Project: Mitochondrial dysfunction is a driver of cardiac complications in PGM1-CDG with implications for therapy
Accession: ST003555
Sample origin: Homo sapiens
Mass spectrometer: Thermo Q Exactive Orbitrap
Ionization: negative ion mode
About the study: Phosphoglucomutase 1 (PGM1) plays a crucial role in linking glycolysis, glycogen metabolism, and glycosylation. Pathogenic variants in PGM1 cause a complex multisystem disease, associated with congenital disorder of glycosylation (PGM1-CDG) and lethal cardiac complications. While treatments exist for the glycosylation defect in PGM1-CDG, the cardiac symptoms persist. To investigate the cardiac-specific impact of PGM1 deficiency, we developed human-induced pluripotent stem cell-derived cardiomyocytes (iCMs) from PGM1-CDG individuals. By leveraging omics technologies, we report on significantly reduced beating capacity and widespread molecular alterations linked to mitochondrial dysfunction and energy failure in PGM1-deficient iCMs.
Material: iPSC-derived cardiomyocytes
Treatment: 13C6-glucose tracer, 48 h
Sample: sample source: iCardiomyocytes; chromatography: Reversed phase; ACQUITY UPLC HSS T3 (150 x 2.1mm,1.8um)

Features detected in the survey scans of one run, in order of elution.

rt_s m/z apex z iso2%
1691 328.212 7.4e6 1 -
1691 318.183 6.6e6 1 31
1691 299.233 6.2e6 - -
1691 509.360 5.4e6 1 4
1691 565.422 2.4e6 1 -
1691 183.139 2.1e6 - -
1691 370.223 1.7e6 1 -
1691 386.254 9.9e5 - -
1691 567.438 6.3e5 - -
1691 531.380 5.4e5 - -
1691 370.259 1.3e6 - -
1691 126.092 9.0e5 - -
1691 283.204 6.4e5 - -
1691 495.344 5.2e5 - -
1693 328.248 8.7e6 1 -
1693 268.228 1.7e6 - -
1693 372.238 8.4e5 - -
1693 398.254 7.0e5 - -
1693 417.275 6.4e5 - -
1693 331.231 5.6e5 - -
1693 300.236 1.1e6 - -
1693 282.215 9.6e5 - -
1693 692.521 8.8e5 1 -
1694 409.306 1.0e7 1 3
1695 324.217 3.6e6 1 -
1695 325.249 6.1e6 1 -
1695 265.228 2.2e6 1 -
1695 511.375 9.9e5 - -
1695 347.233 5.6e5 - -
1696 320.199 1.5e6 1 -
1696 428.284 6.8e5 - -
1697 252.160 2.1e6 1 -
1697 409.270 7.6e5 - -
1697 309.254 7.4e5 - -
1697 439.317 6.8e5 - -
1697 282.217 5.8e5 - -
1698 130.944 1.6e7 - -
1698 427.281 2.5e6 - -
1698 328.223 1.4e6 1 -
1699 337.285 4.1e6 1 -
